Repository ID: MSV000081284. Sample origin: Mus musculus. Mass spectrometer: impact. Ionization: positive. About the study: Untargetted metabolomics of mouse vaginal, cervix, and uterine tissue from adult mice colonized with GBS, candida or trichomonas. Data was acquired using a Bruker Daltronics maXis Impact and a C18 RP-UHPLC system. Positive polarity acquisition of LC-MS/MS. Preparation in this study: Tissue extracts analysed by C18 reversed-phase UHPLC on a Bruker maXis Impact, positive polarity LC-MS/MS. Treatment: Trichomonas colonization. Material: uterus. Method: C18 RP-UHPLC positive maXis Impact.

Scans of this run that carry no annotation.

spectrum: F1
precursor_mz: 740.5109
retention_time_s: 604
peaks:
  599.4998: 999
  600.4986: 422
  184.0715: 376
  737.4824: 280
  740.5119: 230
  603.5251: 158
  164.0069: 143
  263.2362: 138
  337.2705: 103
  558.4784: 88
  738.4718: 83
  120.9648: 73
  601.4964: 73
  226.9516: 72

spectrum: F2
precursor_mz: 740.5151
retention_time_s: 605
peaks:
  599.4946: 999
  600.4975: 459
  184.0723: 361
  740.5056: 220
  737.4955: 200
  603.5331: 174
  164.0065: 164
  682.4752: 140
  263.2381: 111
  306.2776: 106
  683.4694: 100
  671.4760: 99
  738.5012: 75
  333.2015: 74

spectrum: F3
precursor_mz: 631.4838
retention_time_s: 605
peaks:
  631.4830: 999
  629.4661: 539
  628.4532: 491
  226.9490: 412
  629.4094: 177
  158.9624: 174
  629.0799: 132
  628.7421: 103
  90.9760: 58
  277.2051: 53
  319.2198: 51
  571.3578: 44
  252.8743: 43

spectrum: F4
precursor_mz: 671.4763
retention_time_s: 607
peaks:
  671.4774: 999
  669.4586: 653
  669.9626: 399
  668.4443: 239
  333.2012: 135
  668.1125: 111
  668.7758: 98
  389.2246: 78
  669.1089: 64
  334.2044: 30
  390.2266: 27
  669.8792: 23
  335.2110: 22
  656.9198: 20

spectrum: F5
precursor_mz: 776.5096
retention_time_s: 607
peaks:
  184.0713: 999
  776.5136: 703
  146.9804: 616
  593.4462: 500
  717.4365: 496
  597.4787: 319
  594.4499: 225
  774.5524: 218
  721.4693: 205
  571.4679: 176
  718.4470: 161
  575.4858: 126
  773.5298: 116
  164.0031: 105

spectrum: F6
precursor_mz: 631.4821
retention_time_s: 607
peaks:
  631.4823: 999
  629.4587: 423
  629.4209: 381
  628.4565: 314
  226.9500: 292
  628.7414: 232
  158.9621: 188
  629.0767: 163
  293.2050: 74
  90.9763: 63
  629.7347: 60
  319.2231: 53

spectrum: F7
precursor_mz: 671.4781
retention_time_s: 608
peaks:
  671.4766: 999
  669.4579: 932
  669.9609: 628
  668.4431: 477
  668.1082: 314
  668.7768: 302
  333.2003: 185
  669.1076: 164
  389.2264: 107
  669.3547: 49
  158.9627: 46
  668.1783: 43
  334.2025: 35
  265.9591: 35

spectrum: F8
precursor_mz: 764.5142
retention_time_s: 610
peaks:
  623.4955: 999
  184.0718: 649
  624.5006: 409
  761.1699: 220
  761.4988: 141
  625.4993: 111
  185.0768: 91
  313.2704: 81
  164.0070: 79
  762.4996: 75
  226.9519: 62
  761.8364: 61
  761.5699: 58
  131.0844: 55

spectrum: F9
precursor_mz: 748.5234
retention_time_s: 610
peaks:
  746.4890: 999
  746.8248: 827
  361.2720: 798
  746.1573: 679
  184.0722: 488
  362.2723: 207
  605.5403: 183
  388.2577: 173
  745.1788: 157
  604.5311: 155
  203.1760: 147
  745.5098: 110
  389.3020: 97
  147.1157: 87

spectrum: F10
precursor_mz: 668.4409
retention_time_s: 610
peaks:
  668.4413: 999
  226.9499: 254
  311.2895: 54
  665.4415: 48
  90.9768: 44
  333.1978: 41
  666.4619: 33

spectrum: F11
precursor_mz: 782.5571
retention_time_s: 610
peaks:
  184.0717: 999
  146.9808: 487
  782.5599: 308
  780.5403: 267
  723.4833: 229
  645.4785: 226
  597.4801: 182
  599.4946: 173
  721.4708: 169
  164.0066: 146
  743.4559: 123
  577.5161: 91
  575.4934: 86
  724.4908: 78

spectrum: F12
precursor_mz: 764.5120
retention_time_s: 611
peaks:
  623.4963: 999
  624.4996: 503
  184.0726: 285
  625.5026: 112
  761.1661: 83
  761.5020: 67
  313.2701: 62
  354.2751: 60
  164.0069: 59
  760.8317: 55
  185.0759: 49
  239.2335: 42
  145.1013: 41
  131.0849: 30

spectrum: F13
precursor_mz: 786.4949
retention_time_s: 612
peaks:
  184.0722: 999
  645.4781: 661
  786.4937: 582
  646.4767: 448
  164.0076: 443
  743.4528: 352
  120.9656: 247
  623.4952: 233
  146.9813: 180
  744.4575: 177
  783.5563: 117
  624.5020: 114
  647.4832: 107
  784.5621: 74

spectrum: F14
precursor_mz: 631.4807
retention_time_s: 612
peaks:
  631.4819: 999
  629.4670: 481
  226.9475: 54
  319.2217: 42
  629.0767: 39
  291.1925: 24
  158.9626: 23
  628.7471: 18
  375.2528: 16
  293.2041: 14
  292.1977: 13
  629.7473: 13

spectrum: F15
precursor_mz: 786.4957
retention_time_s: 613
peaks:
  184.0715: 999
  645.4785: 768
  786.4954: 725
  164.0072: 607
  743.4555: 489
  646.4811: 402
  623.4969: 252
  744.4571: 243
  120.9655: 218
  624.5001: 177
  146.9808: 151
  783.5541: 102
  647.4839: 100
  649.5071: 88

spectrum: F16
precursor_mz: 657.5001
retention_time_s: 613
peaks:
  657.4972: 999
  655.4849: 805
  654.1006: 255
  654.4365: 202
  319.2213: 108
  653.7728: 55
  654.7751: 38
  226.9524: 37
  655.1056: 36
  337.2715: 33
  375.2482: 33
  655.3803: 32
  339.2894: 30
  655.3304: 29

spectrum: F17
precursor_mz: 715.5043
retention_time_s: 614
peaks:
  715.5038: 999
  713.4889: 186
  335.2137: 124
  573.4841: 92
  184.0732: 90
  461.2818: 88
  226.9488: 68
  712.4610: 64
  712.8042: 58
  381.2957: 53
  712.1235: 50
  627.4553: 47
  577.5149: 42
  574.4836: 40

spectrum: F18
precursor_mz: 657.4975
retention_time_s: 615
peaks:
  657.4997: 999
  655.4836: 491
  654.1013: 115
  654.4381: 103
  319.2223: 78
  375.2449: 46
  653.7605: 44
  654.7725: 35
  320.2277: 23
  638.7566: 17
  226.9500: 15
  513.3426: 14
  339.2903: 13
  653.4459: 11

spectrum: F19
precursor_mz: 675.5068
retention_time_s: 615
peaks:
  675.5087: 999
  184.0719: 76
  673.4853: 73
  653.7714: 51
  335.2159: 48
  391.2411: 41
  672.3790: 41
  653.4379: 36
  672.4738: 34
  265.9627: 32
  673.3809: 22
  226.9499: 18
  158.9616: 17
  654.1094: 15

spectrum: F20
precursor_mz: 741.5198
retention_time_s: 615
peaks:
  741.5184: 999
  335.2163: 153
  599.4898: 131
  184.0740: 127
  603.5259: 96
  461.2827: 77
  653.4607: 61
  600.5060: 54
  716.8104: 49
  226.9479: 47
  604.5317: 40
  164.0052: 40
  717.1371: 40
  739.4860: 39

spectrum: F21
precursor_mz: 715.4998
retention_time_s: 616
peaks:
  715.5049: 999
  713.4901: 460
  184.0689: 214
  335.2157: 154
  573.4805: 149
  333.1971: 110
  95.0846: 101
  712.1304: 94
  577.5149: 86
  657.4879: 75
  712.4599: 70
  460.2639: 62
  226.9483: 59
  671.3838: 54

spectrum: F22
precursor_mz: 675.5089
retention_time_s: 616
peaks:
  675.5090: 999
  335.2166: 87
  673.4843: 54
  184.0713: 52
  391.2439: 41
  653.7690: 32
  392.2476: 28
  673.1150: 26
  672.3771: 24
  653.4256: 24
  672.4784: 22
  265.9621: 22
  341.3090: 20
  561.4072: 19

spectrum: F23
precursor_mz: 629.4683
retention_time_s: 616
peaks:
  629.4675: 999
  158.9624: 42
  317.2059: 30
  226.9490: 29
  627.4404: 18
  373.2281: 15
  313.2709: 13

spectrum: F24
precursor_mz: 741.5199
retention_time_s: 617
peaks:
  741.5204: 999
  335.2161: 140
  599.4940: 117
  461.2821: 88
  603.5304: 84
  739.5012: 75
  184.0712: 58
  600.4968: 47
  716.8110: 40
  336.2197: 37
  598.4807: 36
  653.4605: 36
  462.2872: 34
  682.4681: 34

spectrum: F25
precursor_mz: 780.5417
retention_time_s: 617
peaks:
  184.0712: 999
  146.9809: 414
  780.5353: 346
  721.4702: 165
  599.4919: 148
  597.4767: 143
  723.4807: 127
  575.4996: 101
  577.5055: 84
  600.4958: 77
  777.5114: 64
  645.4744: 61
  724.4902: 60
  594.4460: 53

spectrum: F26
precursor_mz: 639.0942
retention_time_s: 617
peaks:
  639.0912: 999
  635.4228: 54
  216.9197: 49
  226.9500: 39
  636.4406: 38
  283.2603: 35
  129.9859: 35
  311.2932: 30

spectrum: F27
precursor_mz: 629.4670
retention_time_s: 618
peaks:
  629.4677: 999
  317.2064: 48
  373.2289: 27
  313.2680: 10
  558.4781: 9
  589.4268: 8
  226.9478: 7
  291.1899: 6
  627.4224: 6
  374.2269: 5
  559.4842: 5

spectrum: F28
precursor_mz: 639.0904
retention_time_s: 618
peaks:
  639.0906: 999
  283.2625: 60
  129.9867: 47

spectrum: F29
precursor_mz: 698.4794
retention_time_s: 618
peaks:
  698.4807: 999
  226.9465: 112
  631.4816: 72
  629.4643: 70
  184.0685: 51
  158.9628: 44
  682.9424: 44
  146.9786: 43
  311.2955: 41
  415.2473: 34
  696.8069: 34
  359.2218: 33
  90.9769: 33

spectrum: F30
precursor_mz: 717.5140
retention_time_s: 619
peaks:
  717.5170: 999
  715.4969: 248
  335.2175: 205
  714.4859: 146
  184.0689: 124
  577.5079: 94
  497.2675: 80
  669.3962: 72
  670.3962: 69
  629.4593: 68
  226.9449: 67
  573.4792: 60
  461.2798: 58
  459.2610: 42

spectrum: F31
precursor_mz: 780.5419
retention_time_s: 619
peaks:
  184.0718: 999
  146.9804: 319
  780.5319: 314
  597.4817: 92
  185.0758: 91
  599.4906: 89
  721.4724: 78
  723.4860: 76
  777.5158: 63
  645.4799: 60
  722.4760: 56
  724.4957: 56
  577.5105: 54
  598.4764: 51

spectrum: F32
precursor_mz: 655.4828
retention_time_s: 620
peaks:
  655.4836: 999
  653.7665: 95
  653.4347: 82
  319.2199: 33
  317.2070: 29
  373.2292: 25
  333.2720: 24
  339.2869: 19
  226.9483: 18
  375.2511: 11
  653.8267: 9
  397.2286: 9
  320.2266: 8

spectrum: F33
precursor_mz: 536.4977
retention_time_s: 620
peaks:
  262.2505: 999
  263.2531: 206
  280.2607: 138
  250.2511: 125
  518.4890: 33
  281.2676: 32
  129.9866: 29
  251.2530: 22
  264.2569: 22

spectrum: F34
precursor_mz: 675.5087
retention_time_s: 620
peaks:
  675.5070: 999
  673.4925: 779
  184.0695: 195
  335.2165: 129
  673.1148: 104
  333.2050: 85
  391.2419: 62
  672.4385: 46
  672.7878: 43
  158.9574: 37
  389.2263: 37
  672.7462: 35
  672.6944: 34
  673.7943: 33

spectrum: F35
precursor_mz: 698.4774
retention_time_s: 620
peaks:
  698.4821: 999
  226.9498: 130
  629.4654: 110
  119.0842: 99
  696.7901: 75
  359.2191: 49
  158.9658: 46
  673.1177: 45
  415.2394: 44
  311.2951: 42
  695.4810: 37
  146.9816: 36
  360.2180: 35
  416.2412: 35

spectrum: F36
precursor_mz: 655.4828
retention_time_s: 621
peaks:
  655.4836: 999
  317.2047: 105
  373.2303: 50
  653.4319: 28
  653.7712: 19
  318.2078: 18
  339.2838: 17
  319.2224: 13
  374.2328: 9
  226.9505: 5
  375.2406: 5
  340.2886: 5

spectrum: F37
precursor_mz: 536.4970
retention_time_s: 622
peaks:
  262.2513: 999
  263.2551: 197
  280.2609: 142
  129.9864: 116
  250.2493: 66
  533.3625: 42
  280.2293: 40
  282.2776: 38
  158.9624: 36
  518.4809: 35
  264.2640: 31

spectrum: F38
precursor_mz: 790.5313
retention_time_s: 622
peaks:
  649.5103: 999
  650.5141: 535
  184.0724: 254
  164.0078: 156
  651.5168: 128
  787.5057: 115
  646.4805: 99
  339.2863: 90
  788.5104: 90
  265.2489: 83
  744.4597: 76
  226.9534: 62
  624.4971: 60
  765.8380: 55

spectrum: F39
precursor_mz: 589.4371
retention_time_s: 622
peaks:
  589.4378: 999
  587.5419: 682
  226.9520: 78
  216.9183: 60
  263.1600: 52
  587.4258: 44
  90.9773: 33

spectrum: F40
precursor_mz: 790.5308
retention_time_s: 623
peaks:
  649.5120: 999
  650.5155: 405
  184.0726: 201
  651.5157: 150
  787.5009: 118
  164.0084: 100
  787.5645: 100
  646.4805: 80
  226.9490: 79
  120.9649: 75
  131.0852: 70
  354.2790: 66
  788.4891: 60
  744.4593: 56

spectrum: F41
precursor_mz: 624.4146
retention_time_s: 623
peaks:
  622.0218: 999
  539.9985: 107
  624.4163: 45
  477.9836: 35
  558.0093: 31
  475.9881: 22
  393.9655: 22
  455.9838: 21

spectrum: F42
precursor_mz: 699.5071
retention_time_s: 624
peaks:
  699.5092: 999
  226.9507: 213
  158.9627: 107
  697.1183: 99
  184.0743: 96
  696.7861: 89
  697.4968: 88
  359.2163: 75
  629.4601: 72
  90.9769: 54
  630.4773: 49
  696.4728: 33
  697.7985: 30
  697.1924: 26

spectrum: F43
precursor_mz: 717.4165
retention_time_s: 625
peaks:
  497.2743: 999
  715.5063: 408
  498.2759: 308
  717.4141: 240
  184.0729: 223
  605.2924: 107
  499.2883: 105
  660.3480: 103
  441.2147: 95
  226.9480: 78
  661.3524: 74
  243.1312: 70
  335.2213: 68
  714.5098: 65

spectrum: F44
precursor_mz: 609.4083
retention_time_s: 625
peaks:
  609.4072: 999
  606.4450: 75
  277.2095: 71
  129.9868: 64
  158.9623: 63
  200.9512: 57
  313.2732: 52
  226.9496: 50
  283.2630: 46
  606.4876: 43
  607.4665: 41

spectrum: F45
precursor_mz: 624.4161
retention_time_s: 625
peaks:
  622.0222: 999
  539.9998: 104
  477.9827: 37
  624.4143: 36
  558.0119: 33
  393.9690: 21
  475.9864: 21

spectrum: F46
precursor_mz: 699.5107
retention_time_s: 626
peaks:
  699.5089: 999
  226.9497: 128
  359.2168: 88
  158.9633: 58
  697.1241: 46
  697.4598: 44
  415.2401: 41
  696.7896: 36
  146.9799: 29
  360.2201: 29
  696.4781: 25
  311.2952: 19
  629.4630: 19
  184.0735: 18

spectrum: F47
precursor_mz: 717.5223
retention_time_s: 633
peaks:
  717.5204: 999
  335.2154: 158
  461.2833: 117
  629.4692: 63
  336.2207: 39
  383.3160: 30
  630.4806: 28
  715.5103: 24
  577.4050: 19
  184.0736: 18
  384.3188: 17
  109.1017: 13
  462.2816: 12
  714.9709: 12

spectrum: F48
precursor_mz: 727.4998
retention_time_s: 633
peaks:
  727.5023: 999
  725.5311: 140
  184.0737: 70
  146.9821: 57
  173.1542: 52
  685.4224: 52

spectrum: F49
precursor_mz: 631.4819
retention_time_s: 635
peaks:
  631.4837: 999
  629.3633: 346
  629.0930: 207
  629.4294: 159
  628.7491: 99
  226.9514: 93
  319.2164: 78
  313.2692: 40
  158.9631: 39
  253.1322: 38
  375.2448: 37
  293.1975: 34
  90.9754: 33

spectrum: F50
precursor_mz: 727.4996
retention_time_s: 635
peaks:
  727.5015: 999
  725.5198: 212
  659.5038: 84
  184.0712: 79
  226.9486: 69
  543.4268: 62
  724.1269: 58
  707.1459: 54

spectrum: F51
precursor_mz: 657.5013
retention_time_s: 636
peaks:
  657.4991: 999
  655.4790: 158
  319.2227: 108
  264.2701: 45
  321.2403: 44
  375.2555: 40
  460.2800: 40
  655.4243: 37
  320.2300: 36
  337.2775: 36

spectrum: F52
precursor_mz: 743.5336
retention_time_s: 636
peaks:
  743.5380: 999
  335.2152: 83
  655.4853: 74
  461.2855: 59
  265.9590: 53
  603.5310: 52
  741.5197: 51
  336.2170: 40
  90.9785: 31
  656.4955: 29
  670.4053: 26
  409.3223: 26

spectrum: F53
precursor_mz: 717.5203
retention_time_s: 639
peaks:
  717.5215: 999
  715.5056: 952
  335.2173: 177
  333.2011: 153
  460.2707: 84
  459.2695: 73
  629.4601: 73
  627.4532: 64
  461.2866: 62
  383.3123: 56
  334.2112: 49
  692.4654: 41
  226.9501: 38
  336.2189: 36

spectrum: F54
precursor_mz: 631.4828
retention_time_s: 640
peaks:
  629.0909: 999
  628.7558: 917
  631.4844: 740
  629.4260: 619
  629.7599: 301
  226.9493: 300
  629.3718: 207
  158.9631: 120
  319.2211: 105
  629.5439: 72
  90.9758: 50
  628.4375: 46
  375.2429: 41
  628.0844: 29

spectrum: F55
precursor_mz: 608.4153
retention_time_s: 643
peaks:
  608.4148: 999
  129.9873: 48
  200.9498: 38
  265.9597: 38
  226.9512: 34
  497.2701: 27
  197.9741: 24
  90.9763: 21
  158.9625: 16
  606.4349: 16
  605.4497: 13

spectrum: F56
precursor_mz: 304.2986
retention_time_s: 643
peaks:
  304.2986: 999
  80.0498: 195

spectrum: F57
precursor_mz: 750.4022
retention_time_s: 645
peaks:
  709.3734: 999
  710.3758: 470
  711.3731: 433
  712.3768: 175
  226.9521: 43
  713.3790: 23
  216.9220: 22

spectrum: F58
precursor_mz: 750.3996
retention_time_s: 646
peaks:
  709.3742: 999
  711.3745: 439
  710.3776: 407
  712.3772: 167
  226.9508: 38
  713.3807: 32
  750.4009: 25

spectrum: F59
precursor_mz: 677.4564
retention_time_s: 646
peaks:
  677.4539: 999
  226.9469: 190
  129.9869: 161
  158.9629: 142
  265.9590: 137
  675.5114: 94
  184.0735: 81
  200.9462: 71

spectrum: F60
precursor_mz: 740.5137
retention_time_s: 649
peaks:
  599.4981: 999
  313.2715: 419
  600.5002: 380
  226.9516: 322
  265.9600: 263
  601.5038: 195
  737.4998: 93
  129.9880: 76
  158.9618: 72
  314.2763: 71
  203.1796: 69
  599.4086: 62
  239.2365: 55
  90.9768: 54

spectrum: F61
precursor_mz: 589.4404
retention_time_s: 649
peaks:
  589.4377: 999
  587.5438: 384
  586.4510: 130
  216.9232: 113
  587.4273: 86
  587.4750: 69
  405.2961: 68
  158.9617: 66
  487.3762: 47
  129.9886: 45
  252.8749: 41

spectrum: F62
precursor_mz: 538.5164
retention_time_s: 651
peaks:
  264.2671: 999
  265.2708: 228
  282.2785: 177
  252.2669: 118
  283.2808: 40
  520.5074: 39
  253.2695: 26
  129.9861: 23

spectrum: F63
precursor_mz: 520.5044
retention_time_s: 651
peaks:
  264.2670: 999
  265.2696: 199
  282.2776: 157
  252.2688: 99
  283.2831: 58
  517.3676: 38
  520.5043: 29
  129.9873: 27
  266.2716: 23
  216.9209: 21
  518.3763: 21

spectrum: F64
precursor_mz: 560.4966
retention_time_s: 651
peaks:
  560.4987: 999
  226.9485: 34
  90.9764: 25
  558.4462: 23

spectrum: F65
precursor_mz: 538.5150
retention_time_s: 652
peaks:
  264.2674: 999
  265.2700: 213
  282.2775: 159
  252.2673: 120
  283.2800: 35
  520.5049: 34
  253.2714: 21

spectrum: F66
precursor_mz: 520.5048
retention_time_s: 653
peaks:
  264.2679: 999
  265.2725: 182
  282.2784: 182
  252.2682: 85
  517.3666: 30
  158.9632: 28
  216.9213: 28
  518.5626: 27
  283.2795: 23
  69.0708: 23
  256.2596: 22

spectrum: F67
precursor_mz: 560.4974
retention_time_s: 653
peaks:
  560.4977: 999
  158.9612: 54
  90.9784: 32
  82.9433: 26
  262.2490: 24

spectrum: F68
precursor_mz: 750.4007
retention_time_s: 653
peaks:
  709.3745: 999
  711.3733: 530
  710.3776: 381
  712.3752: 196
  385.2714: 189
  386.2755: 55
  713.3777: 42
  226.9493: 40
  184.0720: 32
  109.1007: 26
  266.2888: 26
  364.2629: 25
  750.3981: 25
  748.5139: 23

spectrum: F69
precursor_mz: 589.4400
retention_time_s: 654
peaks:
  589.4385: 999
  587.5478: 362
  405.2954: 159
  586.4487: 96
  216.9218: 83
  586.5135: 75
  487.3717: 54
  158.9648: 49
  587.4554: 42

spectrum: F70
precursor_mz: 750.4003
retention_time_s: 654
peaks:
  709.3750: 999
  711.3741: 455
  710.3779: 432
  385.2693: 249
  712.3768: 194
  364.2606: 77
  386.2703: 69
  713.3822: 45
  726.8188: 36
  726.1620: 35
  266.2805: 27
  710.2869: 23
  279.2654: 22
  226.9527: 21

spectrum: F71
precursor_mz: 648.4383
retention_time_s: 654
peaks:
  648.4376: 999
  226.9512: 52
  243.9404: 42
  158.9626: 40
  265.9579: 29

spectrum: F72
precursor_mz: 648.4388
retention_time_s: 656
peaks:
  648.4379: 999
  226.9482: 67
  563.3762: 26
  265.9648: 20

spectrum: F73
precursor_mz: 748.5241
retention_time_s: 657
peaks:
  709.3753: 999
  385.2707: 771
  710.3812: 448
  711.3762: 377
  386.2753: 273
  364.2568: 156
  745.5591: 129
  746.5543: 99
  279.2653: 79
  712.3753: 75
  266.2858: 65
  226.9503: 53
  145.0993: 51
  387.2805: 50

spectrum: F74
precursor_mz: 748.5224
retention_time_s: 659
peaks:
  385.2717: 999
  709.3759: 656
  710.3802: 265
  386.2761: 252
  711.3815: 235
  745.5488: 235
  364.2598: 161
  279.2665: 152
  746.5551: 138
  266.2859: 96
  607.5074: 94
  712.3788: 80
  365.2606: 71
  145.1005: 56

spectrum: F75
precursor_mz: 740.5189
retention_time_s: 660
peaks:
  599.4977: 999
  600.5025: 574
  313.2722: 494
  203.1782: 173
  226.9509: 113
  265.9618: 102
  601.5097: 98
  314.2742: 72
  95.0859: 65
  239.2399: 61
  330.2782: 58
  121.0998: 46
  599.3675: 42
  129.9863: 41

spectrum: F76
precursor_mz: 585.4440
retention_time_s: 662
peaks:
  585.4449: 999
  583.4318: 74
  529.3813: 67
  226.9528: 65
  158.9636: 56
  90.9765: 46
  175.9523: 24

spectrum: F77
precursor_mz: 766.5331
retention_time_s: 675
peaks:
  625.5154: 999
  226.9505: 717
  626.5252: 398
  339.2869: 365
  727.4594: 344
  164.0079: 281
  627.5157: 157
  158.9648: 124
  622.4847: 120
  763.5003: 118
  728.4655: 105
  629.4880: 102
  764.5160: 102
  120.9678: 100

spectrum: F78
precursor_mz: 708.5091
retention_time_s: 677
peaks:
  663.4523: 999
  551.3251: 922
  607.3887: 919
  664.4491: 729
  495.2620: 653
  608.3945: 553
  552.3314: 502
  496.2686: 289
  665.4566: 140
  439.2010: 131
  609.3964: 90
  663.3864: 74
  265.9604: 70
  706.4986: 67

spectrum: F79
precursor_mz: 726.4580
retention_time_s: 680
peaks:
  685.4321: 999
  686.4351: 477
  687.4382: 101

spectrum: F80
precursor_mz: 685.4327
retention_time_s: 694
peaks:
  685.4319: 999
  615.4939: 153
  616.5014: 40
  158.9658: 38
  265.9600: 30
  226.9528: 27
  683.4344: 27

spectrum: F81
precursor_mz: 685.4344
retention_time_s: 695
peaks:
  685.4339: 999
  615.4903: 138
  616.4968: 89
  683.4434: 68
  158.9639: 58
  226.9519: 40
  90.9764: 36

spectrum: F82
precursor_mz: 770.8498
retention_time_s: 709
peaks:
  226.9517: 999
  362.9271: 173
  294.9403: 123
  430.9130: 116
  727.4614: 101
  158.9650: 101
  265.9619: 75
  164.0088: 63
  629.5023: 60
  90.9778: 55
  626.5168: 50
  385.2726: 49
  728.4646: 49
  386.2720: 37

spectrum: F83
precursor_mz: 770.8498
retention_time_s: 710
peaks:
  226.9512: 999
  362.9265: 215
  158.9643: 181
  430.9129: 128
  727.4659: 99
  626.5262: 90
  265.9626: 66
  385.2722: 59
  728.4744: 52
  227.9531: 50
  294.9372: 50
  629.4919: 49
  120.9669: 47
  129.9856: 45

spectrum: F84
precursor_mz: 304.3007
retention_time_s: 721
peaks:
  304.3008: 999
  80.0501: 166

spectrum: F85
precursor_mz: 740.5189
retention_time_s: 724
peaks:
  599.5023: 999
  600.5050: 484
  226.9503: 417
  265.9640: 309
  313.2755: 274
  737.5063: 93
  158.9626: 88
  738.5153: 75
  95.0884: 70
  330.2718: 64
  601.5045: 64
  164.0084: 61
  314.2781: 56
  109.1031: 55

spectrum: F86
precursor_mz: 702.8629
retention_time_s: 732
peaks:
  226.9521: 999
  184.0740: 285
  158.9651: 228
  362.9255: 154
  430.9139: 78
  90.9774: 59
  294.9390: 48
  227.9548: 28
  228.9566: 20
